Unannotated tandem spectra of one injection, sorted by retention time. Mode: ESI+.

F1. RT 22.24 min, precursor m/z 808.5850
[526.164,100%]
[504.203,53%]
[522.171,47%]
[748.278,46%]
[552.116,23%]
[749.097,14%]
[544.288,12%]
[496.136,11%]
[570.309,10%]
[624.238,10%]
[623.293,6%]
[625.031,6%]
[719.330,6%]
[664.217,6%]
[478.199,5%]
[625.604,4%]
[667.467,4%]
[663.141,4%]
[690.358,4%]
[468.074,3%]
[790.313,3%]
[664.901,3%]
[509.560,3%]
[666.735,3%]
[321.173,3%]
[502.535,3%]
[653.232,2%]
[599.341,2%]

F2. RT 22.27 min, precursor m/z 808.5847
[526.339,100%]
[522.309,75%]
[748.234,67%]
[478.195,48%]
[570.187,37%]
[552.186,30%]
[504.141,30%]
[625.064,27%]
[544.205,20%]
[789.378,18%]
[749.251,18%]
[689.913,17%]
[667.114,14%]
[625.588,11%]
[525.704,10%]
[624.311,8%]
[495.935,8%]
[476.095,7%]
[772.972,7%]
[747.385,6%]
[694.411,6%]
[622.247,6%]
[762.308,4%]
[620.912,4%]
[608.709,4%]
[623.350,4%]
[448.203,3%]
[496.444,3%]
[422.031,3%]
[790.286,3%]
[710.376,3%]
[528.248,3%]
[502.419,3%]
[354.277,3%]
[494.659,2%]
[341.278,2%]

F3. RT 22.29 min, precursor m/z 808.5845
[526.142,100%]
[522.192,89%]
[504.148,67%]
[748.222,33%]
[749.125,32%]
[552.273,28%]
[544.082,24%]
[478.336,19%]
[496.276,11%]
[747.435,9%]
[623.323,8%]
[570.081,7%]
[790.155,6%]
[763.336,6%]
[625.366,5%]
[621.340,5%]
[774.884,4%]
[488.826,4%]
[667.149,4%]
[690.498,3%]
[393.090,2%]
[749.691,2%]

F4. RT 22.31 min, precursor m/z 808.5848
[526.230,100%]
[522.279,54%]
[504.145,47%]
[543.995,32%]
[748.362,29%]
[552.087,21%]
[747.844,19%]
[749.298,16%]
[570.235,15%]
[625.359,12%]
[690.135,9%]
[478.188,8%]
[711.451,6%]
[773.239,5%]
[624.836,5%]
[746.910,5%]
[621.069,5%]
[364.176,4%]
[549.486,4%]
[448.141,4%]
[488.140,4%]
[577.509,3%]
[789.899,3%]
[445.221,3%]
[606.157,3%]
[623.496,3%]
[600.947,2%]
[789.126,2%]
[282.815,2%]
[407.333,2%]

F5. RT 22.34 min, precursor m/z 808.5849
[526.088,100%]
[748.243,84%]
[522.109,76%]
[504.286,51%]
[749.177,47%]
[544.070,34%]
[552.209,22%]
[478.139,18%]
[570.016,11%]
[625.383,9%]
[749.722,8%]
[492.986,8%]
[496.155,7%]
[735.374,5%]
[666.922,4%]
[789.227,4%]
[506.408,4%]
[624.105,4%]
[691.177,4%]
[402.238,4%]
[311.123,3%]
[790.620,3%]
[627.204,3%]
[649.327,3%]
[609.167,3%]
[736.453,3%]
[524.211,3%]
[657.284,2%]
[360.954,2%]
[622.198,2%]
[268.241,2%]

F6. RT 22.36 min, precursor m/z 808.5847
[526.229,100%]
[522.192,91%]
[748.041,61%]
[504.171,58%]
[749.206,50%]
[625.040,22%]
[496.309,22%]
[544.185,21%]
[624.188,18%]
[570.175,15%]
[525.682,14%]
[620.342,13%]
[623.078,12%]
[789.207,11%]
[551.925,11%]
[478.310,9%]
[552.516,7%]
[448.051,6%]
[762.145,6%]
[335.166,5%]
[339.057,5%]
[520.266,4%]
[667.405,4%]
[690.746,4%]
[527.952,4%]
[771.958,3%]
[596.875,2%]
[506.329,2%]

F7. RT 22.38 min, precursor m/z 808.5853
[526.214,100%]
[522.121,69%]
[748.209,69%]
[504.237,59%]
[749.310,39%]
[625.201,36%]
[552.268,18%]
[544.313,16%]
[506.537,13%]
[624.167,9%]
[522.625,8%]
[689.710,8%]
[690.744,8%]
[496.125,8%]
[570.186,8%]
[468.143,8%]
[790.458,7%]
[622.934,5%]
[647.997,4%]
[502.024,4%]
[656.262,4%]
[621.064,4%]
[478.118,3%]
[726.446,3%]
[720.234,3%]
[761.987,3%]
[666.931,3%]
[477.204,3%]
[362.376,3%]
[445.117,3%]
[789.288,2%]
[746.980,2%]
[465.774,2%]

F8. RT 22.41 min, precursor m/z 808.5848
[522.135,100%]
[526.232,98%]
[748.153,72%]
[504.234,63%]
[749.134,48%]
[478.001,31%]
[570.217,27%]
[625.072,22%]
[552.262,20%]
[625.672,15%]
[667.294,13%]
[544.513,8%]
[791.441,8%]
[623.407,7%]
[543.896,6%]
[387.257,6%]
[690.959,5%]
[341.114,5%]
[527.578,4%]
[624.554,4%]
[445.148,4%]
[523.750,4%]
[476.201,4%]
[690.042,4%]
[591.294,3%]
[746.946,3%]
[790.359,3%]
[577.616,3%]
[765.215,3%]
[447.431,3%]
[622.868,3%]
[524.357,2%]
[603.787,2%]
[755.359,2%]
[645.617,2%]

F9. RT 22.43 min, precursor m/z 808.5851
[526.258,100%]
[522.179,94%]
[504.328,50%]
[749.308,40%]
[748.302,40%]
[544.351,25%]
[747.782,23%]
[524.041,22%]
[496.104,16%]
[478.053,15%]
[552.236,14%]
[506.018,11%]
[570.176,10%]
[577.478,9%]
[747.278,8%]
[466.149,7%]
[624.602,6%]
[625.417,6%]
[666.240,4%]
[339.270,4%]
[419.201,3%]
[791.375,3%]
[493.117,3%]
[549.285,3%]
[730.294,3%]
[790.441,3%]
[505.115,2%]
[639.464,2%]

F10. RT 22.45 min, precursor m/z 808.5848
[748.179,100%]
[526.229,85%]
[522.107,84%]
[504.211,52%]
[749.035,42%]
[478.233,32%]
[552.151,27%]
[749.591,23%]
[544.307,21%]
[625.327,17%]
[790.277,12%]
[622.352,11%]
[506.317,10%]
[747.488,9%]
[440.266,8%]
[620.953,8%]
[524.119,7%]
[570.519,7%]
[496.323,7%]
[603.509,6%]
[664.325,6%]
[624.586,5%]
[652.935,5%]
[552.809,4%]
[690.405,4%]
[569.929,4%]
[525.342,4%]
[503.422,4%]
[476.116,4%]
[667.290,3%]
[666.565,3%]
[730.797,3%]
[654.616,2%]
[339.027,2%]
[467.110,2%]
[745.031,2%]

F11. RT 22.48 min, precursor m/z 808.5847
[748.134,100%]
[526.161,53%]
[749.251,41%]
[522.214,37%]
[504.233,35%]
[524.177,34%]
[570.131,16%]
[552.456,16%]
[747.138,13%]
[625.335,11%]
[577.262,9%]
[544.199,9%]
[623.377,9%]
[478.252,8%]
[624.564,7%]
[361.152,6%]
[645.940,6%]
[689.929,4%]
[709.202,3%]
[667.400,3%]
[402.747,3%]
[664.579,3%]
[662.915,3%]
[541.995,3%]
[551.847,3%]
[339.002,3%]
[707.315,2%]
[695.754,2%]

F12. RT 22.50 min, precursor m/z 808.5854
[748.170,100%]
[526.222,52%]
[749.187,46%]
[522.311,46%]
[504.305,42%]
[624.182,19%]
[524.419,17%]
[625.220,16%]
[523.819,11%]
[570.363,11%]
[790.061,11%]
[552.028,9%]
[506.159,7%]
[542.266,6%]
[544.094,6%]
[746.827,6%]
[623.052,6%]
[503.765,6%]
[478.294,6%]
[673.338,5%]
[692.136,4%]
[339.163,3%]
[622.038,3%]
[772.164,2%]
[691.238,2%]
[470.200,2%]

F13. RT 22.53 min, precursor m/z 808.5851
[748.221,100%]
[524.119,71%]
[749.134,59%]
[504.144,56%]
[526.098,55%]
[522.206,48%]
[625.311,47%]
[552.260,21%]
[570.231,14%]
[478.305,13%]
[542.102,11%]
[790.662,9%]
[496.060,9%]
[624.128,6%]
[543.704,6%]
[622.979,6%]
[544.571,4%]
[789.117,3%]
[306.010,3%]
[783.370,3%]
[602.657,3%]
[651.203,3%]
[624.683,3%]
[550.573,3%]
[506.213,2%]
[772.287,2%]
[621.831,2%]

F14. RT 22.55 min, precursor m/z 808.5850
[748.209,100%]
[526.277,57%]
[749.302,47%]
[522.312,45%]
[524.062,44%]
[504.340,36%]
[625.364,31%]
[624.199,31%]
[570.221,20%]
[544.175,16%]
[506.145,16%]
[552.265,12%]
[496.191,10%]
[666.760,9%]
[667.593,9%]
[790.622,9%]
[689.847,8%]
[478.276,7%]
[747.356,6%]
[707.414,5%]
[506.661,4%]
[295.055,3%]
[789.206,2%]
[340.943,2%]
[577.634,2%]
[490.542,2%]

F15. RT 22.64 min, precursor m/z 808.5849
[748.077,100%]
[749.072,56%]
[524.165,52%]
[526.164,30%]
[522.160,30%]
[504.161,26%]
[506.264,20%]
[625.546,19%]
[624.955,18%]
[552.335,13%]
[478.255,12%]
[496.264,10%]
[747.129,10%]
[544.260,9%]
[624.250,8%]
[341.271,6%]
[761.326,5%]
[730.152,5%]
[666.199,4%]
[772.250,4%]
[570.143,3%]
[440.198,3%]
[727.042,3%]
[505.246,3%]
[415.706,2%]
[656.281,2%]
[789.121,2%]

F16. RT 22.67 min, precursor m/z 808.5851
[524.164,100%]
[748.203,99%]
[504.352,70%]
[749.112,68%]
[526.248,56%]
[552.275,45%]
[506.051,43%]
[522.241,40%]
[625.362,28%]
[543.876,27%]
[478.204,24%]
[747.502,20%]
[623.319,18%]
[570.125,14%]
[405.884,13%]
[789.762,10%]
[606.351,6%]
[603.243,5%]
[541.604,5%]
[496.177,4%]
[363.874,4%]
[624.126,3%]
[666.966,3%]
[550.940,3%]
[690.011,3%]
[790.475,3%]
[542.375,3%]
[404.053,2%]

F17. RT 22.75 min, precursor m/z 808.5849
[524.165,100%]
[749.176,84%]
[748.196,59%]
[625.475,29%]
[522.190,28%]
[526.147,19%]
[570.461,15%]
[504.086,13%]
[447.353,12%]
[552.286,12%]
[747.386,10%]
[526.653,10%]
[667.405,10%]
[505.825,9%]
[364.003,9%]
[506.441,9%]
[544.239,8%]
[666.591,7%]
[569.828,7%]
[624.747,5%]
[541.956,4%]
[653.704,4%]
[478.217,3%]
[577.356,3%]
[767.550,3%]
[496.287,2%]
[690.456,2%]
[546.031,2%]

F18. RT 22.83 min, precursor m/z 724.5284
[364.174,100%]
[390.065,29%]
[266.134,18%]
[361.239,16%]
[706.543,8%]
[706.041,8%]
[335.261,6%]
[362.150,4%]
[583.104,4%]
[363.330,3%]
[336.323,3%]

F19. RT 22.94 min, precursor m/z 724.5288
[364.089,100%]
[361.186,14%]
[266.273,13%]
[706.353,12%]
[390.192,12%]
[363.121,3%]

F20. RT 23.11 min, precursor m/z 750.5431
[390.109,100%]
[609.153,60%]
[361.068,18%]
[732.304,13%]
[292.195,10%]
[364.056,8%]
[365.103,7%]
[366.182,5%]
[387.203,3%]
[386.228,3%]
[362.111,2%]

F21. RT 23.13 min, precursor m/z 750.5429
[390.119,100%]
[609.149,31%]
[361.182,14%]
[732.253,9%]
[292.187,4%]
[365.068,4%]
[364.200,3%]

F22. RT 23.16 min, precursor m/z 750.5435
[390.115,100%]
[609.152,22%]
[361.116,12%]
[732.393,8%]
[292.289,5%]
[365.152,2%]

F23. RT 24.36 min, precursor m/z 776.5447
[591.281,100%]
[390.107,54%]
[387.128,15%]
[416.090,7%]
[758.233,6%]
[292.178,4%]
[635.180,4%]
[590.652,3%]

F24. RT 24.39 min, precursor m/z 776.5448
[591.265,100%]
[390.099,38%]
[387.155,12%]
[416.133,8%]
[758.225,4%]
[292.208,4%]
[635.159,3%]
[591.790,2%]

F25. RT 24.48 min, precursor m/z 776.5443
[591.290,100%]
[390.079,35%]
[416.112,11%]
[387.121,10%]
[758.317,4%]
[292.232,3%]
[418.165,2%]

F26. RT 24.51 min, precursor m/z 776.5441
[591.248,100%]
[390.090,63%]
[416.089,24%]
[387.132,13%]
[758.311,10%]
[292.184,7%]
[418.057,6%]
[364.125,5%]
[388.168,4%]
[733.462,3%]
[635.167,2%]

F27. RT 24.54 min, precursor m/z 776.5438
[591.266,100%]
[390.097,42%]
[758.170,15%]
[416.234,13%]
[387.140,8%]
[364.147,8%]
[418.262,8%]
[635.198,4%]
[413.176,4%]
[591.868,4%]
[292.216,4%]
[388.244,2%]

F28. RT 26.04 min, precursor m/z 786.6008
[504.199,100%]
[522.198,96%]
[524.319,34%]
[501.982,23%]
[478.129,22%]
[506.105,21%]
[548.184,14%]
[603.026,12%]
[550.331,9%]
[448.160,7%]
[532.169,6%]
[530.203,4%]
[520.181,4%]
[444.703,4%]
[496.125,3%]
[475.954,3%]
[645.598,3%]
[349.386,3%]

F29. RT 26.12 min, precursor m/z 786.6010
[504.171,100%]
[522.181,47%]
[502.363,41%]
[524.106,25%]
[530.025,20%]
[496.115,18%]
[603.325,17%]
[506.233,15%]
[501.845,13%]
[548.122,8%]
[447.319,7%]
[443.057,7%]
[550.141,6%]
[478.200,6%]
[519.907,5%]
[532.480,5%]
[548.703,3%]
[697.108,2%]

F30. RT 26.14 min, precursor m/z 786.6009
[504.161,100%]
[522.102,68%]
[506.220,31%]
[603.306,27%]
[530.301,26%]
[524.157,22%]
[502.413,20%]
[501.904,10%]
[478.395,10%]
[503.463,9%]
[445.204,9%]
[548.236,8%]
[520.469,7%]
[367.304,4%]
[681.419,3%]
[257.190,2%]
[768.175,2%]
[550.253,2%]
[496.201,2%]
[504.770,2%]

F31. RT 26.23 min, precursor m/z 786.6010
[504.156,100%]
[522.149,76%]
[502.108,46%]
[524.043,41%]
[603.276,37%]
[548.072,32%]
[506.074,11%]
[418.931,6%]
[478.428,6%]
[549.915,5%]
[445.134,5%]
[495.863,4%]
[530.307,4%]
[767.655,4%]
[710.558,4%]
[506.577,3%]
[477.878,2%]

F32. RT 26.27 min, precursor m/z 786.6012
[504.148,100%]
[522.156,50%]
[502.204,34%]
[524.367,25%]
[506.187,25%]
[478.314,16%]
[548.205,10%]
[530.201,8%]
[622.329,7%]
[476.082,6%]
[496.209,5%]
[644.527,4%]
[603.012,4%]
[549.987,4%]
[631.703,3%]
[265.737,3%]
[728.552,3%]
[517.814,3%]
[503.447,3%]
[726.133,3%]
[645.328,2%]
[445.471,2%]
[519.714,2%]
[532.549,2%]

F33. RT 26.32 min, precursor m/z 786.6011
[504.222,100%]
[522.188,86%]
[524.201,50%]
[502.070,28%]
[506.175,20%]
[603.332,19%]
[478.332,17%]
[548.035,13%]
[503.607,13%]
[767.077,8%]
[476.439,6%]
[530.283,5%]
[628.203,4%]
[340.925,3%]
[496.120,3%]
[550.566,2%]

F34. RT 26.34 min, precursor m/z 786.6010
[504.135,100%]
[522.081,63%]
[524.147,52%]
[502.119,33%]
[506.142,28%]
[478.289,19%]
[548.191,17%]
[520.325,8%]
[603.292,8%]
[495.986,7%]
[524.746,6%]
[532.172,5%]
[699.375,5%]
[530.272,4%]
[475.816,4%]
[476.401,3%]
[447.327,3%]
[449.820,2%]
[737.169,2%]
[502.781,2%]
[645.516,2%]

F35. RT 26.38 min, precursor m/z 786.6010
[504.152,100%]
[522.138,73%]
[502.160,47%]
[524.360,40%]
[506.227,40%]
[603.206,21%]
[478.376,11%]
[548.144,11%]
[496.056,6%]
[530.107,4%]
[449.924,4%]
[603.808,4%]
[742.658,4%]
[672.196,4%]
[519.779,3%]
[311.387,3%]
[371.727,3%]
[447.218,2%]
[417.234,2%]

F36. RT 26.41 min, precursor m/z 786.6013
[504.127,100%]
[522.111,50%]
[502.158,32%]
[506.311,16%]
[524.125,11%]
[478.184,8%]
[603.416,6%]
[496.017,4%]
[548.319,3%]
[339.314,3%]
[521.478,2%]

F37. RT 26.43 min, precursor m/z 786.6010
[504.165,100%]
[522.156,61%]
[502.092,42%]
[506.189,30%]
[524.254,21%]
[603.357,17%]
[478.377,12%]
[520.188,6%]
[444.469,5%]
[530.087,5%]
[496.142,5%]
[501.035,3%]
[493.910,3%]
[548.124,3%]
[532.373,3%]
[476.085,3%]
[645.437,2%]

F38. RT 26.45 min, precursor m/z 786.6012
[504.166,100%]
[522.092,81%]
[502.206,62%]
[524.318,47%]
[506.206,43%]
[530.366,19%]
[603.153,16%]
[523.758,12%]
[496.321,8%]
[712.714,6%]
[699.607,5%]
[520.208,5%]
[767.294,5%]
[548.216,4%]
[551.564,4%]
[550.029,3%]
[309.302,3%]
[443.082,3%]
[476.113,2%]
[491.726,2%]

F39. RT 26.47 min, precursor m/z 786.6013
[504.154,100%]
[524.202,65%]
[502.168,48%]
[522.178,40%]
[506.208,35%]
[603.262,16%]
[548.339,13%]
[530.438,8%]
[504.923,8%]
[478.264,6%]
[574.133,4%]
[741.224,4%]
[725.172,3%]
[369.281,3%]

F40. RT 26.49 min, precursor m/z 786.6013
[504.242,100%]
[522.138,69%]
[524.126,49%]
[502.244,43%]
[506.207,25%]
[603.486,15%]
[503.737,12%]
[530.202,11%]
[478.394,9%]
[520.066,8%]
[496.069,8%]
[445.127,7%]
[548.308,6%]
[532.067,5%]
[448.045,4%]
[490.183,3%]
[547.553,3%]
[722.323,2%]

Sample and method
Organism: Homo sapiens
Preparation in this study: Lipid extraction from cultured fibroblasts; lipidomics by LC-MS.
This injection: material: fibroblast cells; genotype: PEX3 knockdown; treatment: human cytomegalovirus infection
Dataset: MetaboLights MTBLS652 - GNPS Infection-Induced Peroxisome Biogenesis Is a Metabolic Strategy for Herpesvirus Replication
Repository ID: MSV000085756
